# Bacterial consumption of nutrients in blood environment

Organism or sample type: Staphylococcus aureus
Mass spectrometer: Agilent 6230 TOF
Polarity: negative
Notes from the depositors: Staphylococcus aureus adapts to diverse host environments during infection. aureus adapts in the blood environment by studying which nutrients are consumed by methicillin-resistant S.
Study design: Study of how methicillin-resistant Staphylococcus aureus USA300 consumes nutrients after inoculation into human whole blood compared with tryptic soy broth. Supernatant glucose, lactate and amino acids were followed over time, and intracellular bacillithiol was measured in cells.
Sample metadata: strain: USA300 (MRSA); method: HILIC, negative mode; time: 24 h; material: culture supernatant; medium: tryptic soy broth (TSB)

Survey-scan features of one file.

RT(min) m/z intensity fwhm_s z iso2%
3.02 298.044 2.4e4 11 1 -
3.02 983.994 1.8e4 115 - -
3.02 455.112 1.2e4 38 - -
3.02 644.282 5.7e3 14 - -
3.04 539.993 3.0e4 16 1 -
3.04 659.952 2.3e4 17 - -
3.04 561.975 2.1e4 19 - -
3.04 236.044 2.0e4 12 - -
3.04 426.108 1.1e4 7 - -
3.04 545.116 1.0e4 10 - -
3.04 509.081 7.6e3 9 - -
3.04 200.065 6.4e3 8 - -
3.04 113.933 6.2e3 53 - -
3.04 84.976 5.5e3 47 - -
3.04 877.891 5.3e3 13 - -
3.06 137.967 1.8e4 114 - -
3.06 540.153 1.2e4 29 - -
3.06 779.912 1.0e4 18 - -
3.06 471.113 9.6e3 31 - -
3.06 456.145 7.3e3 20 - -
3.06 449.066 5.9e3 9 - -
3.06 496.236 5.5e3 18 - -
3.06 339.198 5.2e3 54 - -
3.07 441.103 2.2e4 43 - -
3.07 463.999 1.4e4 22 - -
3.07 564.207 1.2e4 14 1 -
3.07 466.228 1.1e4 14 1 -
3.07 689.088 9.5e3 16 - -
3.07 518.197 7.8e3 17 - -
3.07 197.807 7.0e3 38 - -
3.07 523.086 6.6e3 15 - -
3.09 482.222 1.7e4 13 - -
3.09 700.190 1.7e4 23 - -
3.09 681.934 1.3e4 21 - -
3.09 457.100 8.5e3 22 - -
3.09 801.894 7.7e3 21 - -
3.09 672.183 6.3e3 11 - -
3.11 425.107 4.5e4 18 - -
3.11 583.957 1.1e4 23 - -
3.11 362.026 8.3e3 46 - -
3.11 350.040 7.7e3 12 - -
3.11 501.125 6.5e3 16 - -
3.11 434.142 6.1e3 26 - -
3.11 556.142 5.3e3 26 - -
3.11 834.320 5.2e3 19 - -
3.11 87.007 5.1e3 51 - -
3.12 828.230 9.8e3 27 1 -
3.12 456.155 7.1e3 5 - -
3.12 223.045 6.8e3 48 - -
3.12 111.007 5.8e3 49 - -
3.14 409.123 9.9e3 4 - -
3.14 237.082 9.0e3 7 - -
3.14 509.086 8.5e3 14 - -
3.14 184.987 7.4e3 20 - -
3.14 906.457 6.3e3 18 1 -
3.14 823.875 5.5e3 20 - -
3.14 386.087 5.4e3 7 - -
3.14 464.126 5.1e3 7 - -
3.16 136.972 1.5e4 105 - -
3.16 275.066 8.7e3 19 - -
3.16 458.150 7.1e3 6 - -
3.16 373.061 6.7e3 6 - -
3.16 701.202 5.6e3 15 - -
3.16 257.941 5.4e3 10 - -
3.16 264.063 5.2e3 8 - -
3.17 252.907 9.4e3 49 - -
3.17 211.029 7.9e3 49 - -
3.17 308.096 7.7e3 10 - -
3.17 412.029 7.1e3 25 - -
3.17 1037.987 6.7e3 9 - -
3.17 521.956 6.6e3 37 - -
3.17 469.201 6.4e3 8 - -
3.17 639.305 6.2e3 17 - -
3.17 623.198 5.1e3 10 - -
3.19 411.100 4.4e4 18 1 -
3.19 567.185 1.2e4 16 - -
3.19 277.038 1.2e4 17 - -
3.19 402.002 9.8e3 29 - -
3.19 703.916 8.8e3 25 - -
3.19 570.149 5.8e3 21 - -
3.21 335.071 9.9e3 22 - -
3.21 451.129 9.1e3 10 - -
3.21 256.061 7.1e3 13 - -
3.21 387.100 5.7e3 8 - -
3.21 241.001 5.7e3 12 - -
3.21 483.223 5.4e3 15 - -
3.22 849.339 2.1e4 15 1 -
3.22 229.043 1.2e4 13 - -
3.22 140.931 9.8e3 95 - -
3.22 512.108 8.9e3 19 - -
3.22 451.124 8.4e3 13 - -
3.22 195.810 6.7e3 33 - -
3.22 424.141 5.2e3 7 - -
3.22 510.161 5.1e3 11 - -
3.24 587.250 2.1e4 70 - -
3.24 584.162 1.7e4 19 - -
3.24 225.059 1.4e4 12 - -
3.24 1060.568 1.1e4 25 - -
3.24 357.107 9.2e3 6 - -
3.24 448.159 8.2e3 25 - -
3.24 333.098 7.3e3 15 - -
3.24 969.296 6.9e3 13 - -
3.24 317.110 6.1e3 9 - -
3.24 871.321 5.7e3 13 - -
3.24 502.176 5.4e3 12 - -
3.24 231.048 5.1e3 8 - -
3.26 439.091 1.9e4 27 - -
3.26 478.168 1.3e4 29 - -
3.26 264.938 9.5e3 12 - -
3.26 458.161 9.2e3 13 - -
3.26 653.316 6.3e3 19 - -
3.26 248.038 5.8e3 9 - -
3.27 751.362 2.7e4 17 1 -
3.27 427.089 1.3e4 26 - -
3.27 456.164 1.0e4 9 - -
3.27 453.048 6.9e3 9 - -
3.27 504.161 5.5e3 5 - -
3.27 479.154 5.1e3 11 - -
3.29 234.988 2.7e4 105 - -
3.29 327.126 1.5e4 13 - -
3.29 242.051 1.2e4 17 - -
3.29 505.181 1.1e4 22 - -
3.29 366.106 1.1e4 12 - -
3.29 467.125 1.0e4 10 1 -
3.29 576.804 8.6e3 49 - -
3.29 397.098 7.9e3 30 - -
3.29 181.022 7.6e3 100 - -
3.29 416.136 7.1e3 10 - -
3.29 443.168 5.5e3 11 - -
3.29 337.069 5.1e3 13 - -
3.31 371.032 3.2e4 12 - -
3.31 355.068 2.6e4 11 1 -
3.31 409.116 1.7e4 21 - -
3.31 391.126 1.3e4 19 - -
3.31 273.056 1.0e4 25 - -
3.31 588.252 8.2e3 53 - -
3.31 559.131 7.8e3 22 - -
3.31 480.157 7.0e3 29 - -
3.31 1061.571 6.9e3 24 - -
3.31 187.006 5.5e3 10 - -
3.32 371.077 2.6e4 11 - -
3.32 420.159 1.6e4 9 - -
3.32 394.067 1.5e4 10 - -
3.32 273.105 1.4e4 12 - -
3.32 317.105 1.0e4 8 - -
3.32 512.194 9.9e3 8 - -
3.32 360.120 8.1e3 15 - -
3.32 422.157 7.7e3 11 - -
3.32 495.183 6.9e3 10 - -
3.32 428.150 6.4e3 7 - -
3.32 507.177 5.9e3 12 - -
3.32 761.419 5.2e3 17 - -
3.34 289.071 1.8e4 31 - -
3.34 390.128 1.6e4 19 - -
3.34 141.923 1.3e4 103 - -
3.34 247.056 8.5e3 10 - -
3.34 353.076 6.9e3 11 - -
3.34 354.125 6.6e3 12 - -
3.34 317.034 6.5e3 8 - -
3.34 274.102 5.4e3 19 - -
3.36 291.087 1.6e4 8 - -
3.36 373.133 1.1e4 22 - -
3.37 326.075 1.7e4 14 - -
3.37 730.254 9.5e3 28 - -
3.37 469.200 9.2e3 15 - -
3.37 383.111 8.4e3 10 - -
3.37 543.232 6.7e3 13 - -
3.37 514.803 5.5e3 44 - -
3.39 404.167 3.3e4 12 - -
3.39 266.073 2.0e4 13 - -
3.39 137.891 1.8e4 93 - -
3.39 417.080 1.4e4 45 - -
3.39 164.956 1.1e4 104 - -
3.39 405.163 1.0e4 15 - -
3.39 331.144 9.1e3 13 - -
3.39 458.168 9.1e3 14 - -
3.39 378.092 8.1e3 10 - -
3.39 353.142 8.1e3 19 - -
3.39 603.238 7.7e3 30 - -
3.39 623.199 7.6e3 19 - -
3.39 444.164 7.4e3 9 - -
3.39 437.148 6.7e3 14 - -
3.39 342.097 6.5e3 13 - -
3.39 543.223 6.4e3 17 - -
3.39 721.171 5.6e3 19 - -
3.39 274.108 5.4e3 6 - -
3.41 155.864 2.1e4 49 - -
3.41 247.063 8.8e3 16 - -
3.41 352.103 8.5e3 13 - -
3.41 529.224 6.0e3 7 - -
3.41 392.155 5.7e3 8 - -
3.41 220.057 5.2e3 9 - -
3.42 341.107 2.0e4 48 - -
3.42 617.244 1.0e4 15 1 -
3.42 375.067 9.8e3 8 - -
3.42 196.032 9.0e3 13 - -
3.42 431.177 6.2e3 13 - -
3.42 322.097 5.2e3 9 - -
3.44 442.161 1.8e4 34 - -
3.44 406.154 1.4e4 7 - -
